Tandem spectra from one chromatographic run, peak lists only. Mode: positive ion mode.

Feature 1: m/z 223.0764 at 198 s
83.0190 (6), 91.0235 (20), 95.0569 (8), 105.0170 (6), 105.0418 (11), 119.0229 (60), 119.0606 (9), 120.0232 (6), 128.0360 (5), 138.9844 (5), 145.0818 (9), 147.0200 (100), 148.0230 (8), 151.9871 (5), 177.0788 (7), 178.0894 (6), 185.0265 (7), 221.1477 (8)

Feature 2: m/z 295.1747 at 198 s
91.0239 (4), 93.0398 (5), 120.0553 (6), 123.0532 (4), 136.0369 (8), 152.0348 (7), 154.0224 (4), 164.0340 (18), 211.0464 (5), 229.0582 (5), 234.1176 (71), 235.1115 (8), 237.0049 (6), 239.0437 (5), 275.1457 (5), 276.1832 (13), 293.1584 (47), 295.1745 (100)

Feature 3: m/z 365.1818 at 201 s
81.0392 (4), 99.0155 (7), 108.9995 (5), 119.0582 (7), 120.0539 (5), 127.0128 (5), 131.0597 (5), 137.0705 (4), 145.0761 (10), 152.0443 (4), 152.1201 (5), 170.0595 (50), 170.1330 (13), 171.0654 (5), 172.0752 (100), 173.0762 (10), 259.0819 (6), 365.1813 (5)

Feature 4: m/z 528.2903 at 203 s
149.1082 (6), 154.9865 (9), 155.0832 (7), 179.1219 (7), 229.1265 (60), 230.1324 (11), 269.1595 (17), 277.2005 (12), 309.0977 (10), 322.1794 (8), 327.1063 (11), 351.2420 (24), 352.1444 (18), 369.2539 (7), 403.1999 (8), 509.3795 (8), 525.3743 (100), 526.3774 (34)

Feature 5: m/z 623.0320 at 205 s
289.9321 (4), 331.9443 (7), 351.9479 (4), 393.9631 (16), 413.9693 (9), 415.9672 (10), 455.9825 (13), 457.9773 (4), 475.9890 (15), 477.9846 (31), 540.0036 (82), 541.0061 (9), 558.0147 (25), 623.0319 (100)

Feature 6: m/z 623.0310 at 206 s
331.9419 (10), 351.9506 (5), 393.9617 (14), 413.9718 (10), 415.9660 (10), 455.9823 (15), 457.9782 (7), 475.9885 (16), 477.9852 (33), 540.0039 (88), 541.0075 (8), 558.0145 (29), 623.0315 (100)

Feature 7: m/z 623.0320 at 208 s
289.9290 (6), 290.9136 (4), 331.9430 (9), 333.9386 (4), 351.9512 (6), 353.9433 (4), 373.9523 (4), 393.9636 (17), 413.9698 (14), 415.9639 (13), 455.9814 (18), 457.9792 (5), 475.9898 (21), 477.9841 (36), 540.0037 (89), 541.0054 (8), 558.0149 (29), 623.0318 (100)

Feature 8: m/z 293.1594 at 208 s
81.0434 (7), 93.0405 (9), 95.0554 (9), 105.0415 (9), 107.0220 (8), 107.0577 (8), 119.0582 (9), 120.0509 (5), 132.0546 (30), 133.0772 (9), 163.0872 (6), 165.1049 (5), 171.0966 (5), 178.0647 (8), 223.0703 (10), 276.1812 (8), 291.1445 (8), 293.1596 (100)

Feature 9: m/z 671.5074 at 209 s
137.0349 (1), 140.0425 (1), 147.0950 (1), 149.1060 (1), 151.0878 (1), 161.1107 (1), 163.1264 (1), 177.1396 (1), 179.1255 (1), 184.0514 (1), 229.1358 (1), 337.1198 (1), 555.4166 (1), 653.4627 (1), 668.4439 (1), 669.3799 (1), 669.4904 (7), 671.5084 (100)

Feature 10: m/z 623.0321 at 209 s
289.9293 (4), 331.9429 (7), 351.9530 (5), 353.9451 (4), 393.9629 (14), 413.9711 (9), 415.9653 (12), 455.9814 (15), 475.9890 (15), 477.9836 (27), 540.0027 (74), 541.0059 (7), 558.0159 (19), 559.0171 (4), 623.0311 (100)

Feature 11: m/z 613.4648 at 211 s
595.4584 (1), 611.4492 (17), 613.4645 (100)

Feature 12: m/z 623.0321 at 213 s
269.9226 (5), 289.9293 (4), 331.9439 (8), 351.9508 (5), 393.9645 (15), 413.9699 (11), 415.9669 (11), 455.9824 (15), 457.9775 (6), 475.9898 (16), 477.9848 (30), 540.0034 (81), 541.0054 (9), 558.0133 (27), 623.0316 (100)

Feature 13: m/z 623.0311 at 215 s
135.0923 (4), 277.1631 (7), 289.9313 (4), 331.9429 (10), 351.9490 (7), 353.9480 (4), 393.9621 (19), 413.9687 (11), 415.9643 (12), 455.9819 (12), 457.9761 (4), 475.9897 (16), 477.9828 (31), 540.0037 (93), 541.0068 (9), 558.0137 (25), 559.0180 (5), 623.0314 (100)

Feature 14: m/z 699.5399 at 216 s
697.5245 (31), 699.5396 (100)

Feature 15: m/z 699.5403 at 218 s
696.5135 (17), 697.5249 (73), 699.5400 (100)

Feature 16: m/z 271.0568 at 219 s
145.0778 (4), 161.1108 (4), 167.0389 (37), 168.0412 (5), 169.0541 (16), 185.0503 (27), 195.0352 (63), 196.0331 (5), 197.0509 (5), 211.0304 (5), 213.0471 (9), 225.0480 (49), 226.0513 (7), 243.0597 (100), 244.0607 (11), 271.0547 (7)

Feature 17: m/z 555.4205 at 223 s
121.0750 (1), 135.0917 (1), 149.1091 (1), 163.1251 (1), 175.1274 (1), 553.4045 (11), 555.4207 (100)

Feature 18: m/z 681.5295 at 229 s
353.2202 (16), 354.2232 (3), 679.5139 (2), 681.5294 (100)

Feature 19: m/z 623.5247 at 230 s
121.0745 (6), 135.0917 (6), 149.1083 (6), 161.1104 (8), 163.1277 (6), 203.1606 (5), 331.9415 (8), 351.9504 (9), 393.9618 (19), 413.9689 (14), 415.9646 (12), 455.9835 (14), 475.9893 (23), 477.9853 (36), 533.4698 (7), 540.0029 (100), 541.0038 (12), 558.0143 (33)

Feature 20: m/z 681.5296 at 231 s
351.2047 (5), 352.2073 (1), 353.2185 (2), 621.4700 (2), 679.5134 (28), 681.5293 (100)

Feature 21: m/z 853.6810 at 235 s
95.0566 (1), 109.0732 (1), 121.0754 (1), 135.0926 (1), 147.0933 (1), 149.1090 (1), 161.1099 (1), 163.1258 (1), 189.1441 (1), 203.1625 (1), 851.6317 (2), 853.6802 (100)

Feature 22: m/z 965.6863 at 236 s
95.0567 (48), 109.0742 (64), 135.0916 (80), 147.0923 (56), 149.1097 (100), 161.1104 (49), 163.1271 (58), 189.1430 (57), 193.1027 (70), 203.1612 (57), 467.4209 (64), 643.5425 (53), 821.5989 (100), 822.6000 (79), 823.6113 (91), 837.5942 (64), 839.6069 (76), 841.6221 (86)

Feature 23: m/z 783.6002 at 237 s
121.0740 (1), 765.5892 (1), 766.5905 (1), 780.6063 (2), 781.5847 (7), 783.6002 (100)

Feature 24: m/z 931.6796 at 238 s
95.0563 (51), 109.0737 (61), 121.0747 (70), 133.0760 (57), 135.0923 (100), 147.0933 (83), 149.1083 (95), 159.0941 (59), 161.1108 (90), 163.1257 (71), 173.1117 (56), 175.1270 (75), 189.1438 (73), 203.1601 (63), 229.1764 (51), 625.5352 (67), 787.5936 (70), 805.6022 (88)

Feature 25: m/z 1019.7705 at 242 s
109.0735 (51), 135.0920 (73), 147.0934 (45), 149.1090 (79), 161.1096 (52), 163.1259 (64), 175.1272 (47), 177.1425 (52), 189.1441 (68), 203.1606 (72), 215.1608 (42), 217.1773 (43), 695.6135 (50), 793.6046 (48), 857.6721 (91), 858.6721 (57), 875.6823 (100), 876.6877 (59)

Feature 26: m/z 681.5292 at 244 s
679.5142 (2), 681.5297 (100)

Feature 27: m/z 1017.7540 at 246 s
109.0739 (56), 121.0755 (48), 135.0920 (71), 147.0930 (54), 149.1084 (69), 161.1099 (72), 163.1257 (55), 189.1441 (63), 203.1603 (61), 217.1774 (48), 809.5975 (96), 810.6031 (52), 873.6671 (100), 874.6699 (61), 875.6798 (57), 891.6755 (87), 892.6780 (46), 893.6913 (62)

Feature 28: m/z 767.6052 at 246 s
765.5889 (4), 767.6055 (100)

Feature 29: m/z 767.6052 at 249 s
764.5717 (4), 765.5891 (100), 767.6036 (83)

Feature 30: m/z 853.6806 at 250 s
95.0569 (1), 109.0742 (1), 121.0754 (1), 135.0918 (1), 149.1086 (1), 159.0938 (1), 161.1106 (1), 163.1257 (1), 175.1275 (1), 177.1422 (1), 189.1430 (1), 203.1615 (1), 613.5350 (1), 631.5431 (1), 695.6130 (1), 713.6250 (1), 851.6526 (1), 853.6804 (100)

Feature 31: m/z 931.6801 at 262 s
121.0746 (22), 135.0923 (26), 147.0930 (20), 149.1088 (29), 159.0943 (20), 163.1257 (24), 175.1267 (20), 203.1603 (25), 231.0695 (30), 329.1491 (26), 625.5336 (24), 643.5452 (27), 805.6019 (48), 806.6072 (29), 823.6138 (100), 824.6173 (58), 841.6232 (44), 842.6288 (27)

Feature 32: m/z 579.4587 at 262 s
561.4486 (1), 562.4469 (1), 579.4587 (100)

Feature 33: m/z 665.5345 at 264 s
647.5225 (1), 663.5184 (1), 665.5347 (100)

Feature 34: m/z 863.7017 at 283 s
440.3264 (1), 861.6852 (1), 863.7017 (100)

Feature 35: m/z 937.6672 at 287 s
149.1092 (1), 184.0531 (3), 337.2642 (8), 520.3372 (2), 621.5059 (2), 919.6566 (3), 920.6611 (2), 933.6309 (2), 934.6427 (5), 935.6500 (33), 937.6660 (100)

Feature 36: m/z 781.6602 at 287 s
95.0565 (11), 109.0734 (15), 121.0739 (15), 135.0923 (17), 147.0925 (14), 149.1088 (20), 161.1105 (16), 163.1259 (15), 175.1271 (11), 184.0531 (100), 189.1440 (14), 191.1609 (11), 203.1600 (13), 217.1760 (15), 520.3365 (27), 655.5829 (36), 656.5889 (17), 778.6229 (13)

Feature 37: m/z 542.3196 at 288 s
81.0386 (5), 86.0659 (9), 95.0558 (7), 109.0733 (4), 121.0738 (4), 123.0903 (6), 146.9580 (100), 147.0929 (5), 149.1093 (5), 184.0527 (4), 337.2633 (65), 338.2664 (19), 359.2442 (6), 481.2256 (5), 483.2439 (59), 484.2474 (14), 542.3188 (21)

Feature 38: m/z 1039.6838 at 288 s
149.1102 (5), 184.0531 (100), 185.0562 (6), 337.2601 (6), 478.2856 (6), 520.3363 (43), 521.3387 (15), 542.3193 (4), 895.6630 (5), 1021.7272 (6), 1022.7243 (6), 1035.7302 (9), 1035.8508 (20), 1036.7262 (8), 1036.8527 (31), 1037.7278 (57), 1037.8506 (14)

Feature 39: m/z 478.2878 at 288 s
263.2220 (5), 306.2672 (17), 307.2701 (4), 337.2631 (100), 338.2663 (26)

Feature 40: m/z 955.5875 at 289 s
216.0452 (5), 263.2225 (4), 306.2673 (6), 337.2635 (86), 338.2669 (19), 417.2332 (4), 460.2775 (25), 461.2802 (7), 478.2885 (100), 479.2919 (26), 480.2953 (4), 951.7836 (7)

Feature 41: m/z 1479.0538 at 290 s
337.2637 (27), 338.2680 (6), 460.2777 (17), 461.2817 (5), 478.2887 (100), 479.2915 (24), 480.2948 (5), 520.3361 (12), 521.3408 (5), 875.6818 (5), 893.6922 (6), 1005.7303 (6)

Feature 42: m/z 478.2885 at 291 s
95.0564 (8), 107.0577 (5), 109.0725 (7), 121.0738 (4), 135.0917 (5), 149.1089 (4), 263.2214 (5), 306.2666 (19), 337.2632 (100), 338.2667 (24)

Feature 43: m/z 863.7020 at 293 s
149.1096 (1), 184.0526 (2), 860.6729 (1), 861.6855 (6), 863.7014 (100)

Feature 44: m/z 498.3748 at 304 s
144.0783 (5), 236.1327 (100), 237.1358 (12), 480.3637 (10), 481.3659 (4), 496.3578 (5), 498.3746 (47)

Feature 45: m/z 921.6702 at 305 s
901.6411 (4), 903.6590 (5), 917.6384 (8), 918.6418 (21), 919.6542 (85), 921.6700 (100)

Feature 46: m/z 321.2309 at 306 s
95.0564 (5), 109.0370 (8), 123.0541 (42), 135.0550 (9), 179.1218 (100), 180.1254 (9), 265.1648 (27), 321.2310 (25)

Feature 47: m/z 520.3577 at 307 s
86.0664 (4), 104.0784 (21), 124.9744 (5), 184.0528 (88), 185.0570 (4), 417.2906 (17), 433.2864 (100), 434.2903 (31), 435.2943 (5), 461.2843 (5), 520.3566 (21)

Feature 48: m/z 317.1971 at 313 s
81.0390 (6), 93.0411 (8), 105.0428 (15), 107.0598 (8), 109.0743 (6), 123.0557 (8), 133.0761 (5), 147.0907 (7), 149.0737 (15), 179.1251 (8), 191.1572 (5), 246.2077 (5), 258.1389 (5), 302.1955 (5), 317.1952 (100)

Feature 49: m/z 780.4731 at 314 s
120.0541 (12), 166.0642 (41), 228.0849 (39), 229.0885 (6), 246.0962 (6), 250.0922 (4), 256.0817 (21), 264.1079 (6), 274.0932 (33), 275.0962 (6), 292.1049 (42), 293.1086 (7), 293.2135 (5), 310.1165 (100), 311.1201 (16), 311.2239 (4), 435.3192 (11), 453.3307 (7)

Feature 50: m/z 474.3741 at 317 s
144.0772 (5), 236.1327 (100), 237.1360 (12), 456.3621 (15), 457.3664 (5), 474.3744 (73)

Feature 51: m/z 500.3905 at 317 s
236.1326 (100), 237.1358 (11), 482.3798 (10), 500.3908 (49)

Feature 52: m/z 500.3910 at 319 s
236.1324 (100), 237.1357 (13), 482.3792 (10), 498.3747 (4), 500.3896 (38)

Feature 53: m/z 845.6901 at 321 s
184.0531 (2), 843.6730 (3), 845.6899 (100)

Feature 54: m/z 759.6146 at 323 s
463.2758 (1), 757.5995 (2), 759.6143 (100)

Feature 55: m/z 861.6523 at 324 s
109.0733 (70), 123.0902 (46), 135.0923 (45), 149.1093 (77), 161.1100 (54), 163.1257 (60), 175.1276 (53), 177.1428 (50), 184.0527 (62), 187.1281 (82), 189.1442 (48), 203.1605 (48), 295.0947 (46), 295.2291 (85), 313.1068 (96), 331.1171 (100), 349.1293 (64), 859.6688 (55)

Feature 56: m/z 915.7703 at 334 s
109.0745 (1), 163.1265 (1), 750.7035 (1), 915.7700 (100)

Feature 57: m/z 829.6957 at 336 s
423.3228 (1), 829.6957 (100)

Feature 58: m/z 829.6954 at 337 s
829.6958 (100)

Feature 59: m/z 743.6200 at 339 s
743.6201 (100)

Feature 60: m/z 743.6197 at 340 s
743.6197 (100)

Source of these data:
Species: Gymnopilus ventricosus
MS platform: impact HD
Material: mushroom fruiting body tissue
Setting: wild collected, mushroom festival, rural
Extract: methanol
Title: Mount Pisgah Mushrooms 2019 Samples
Accession: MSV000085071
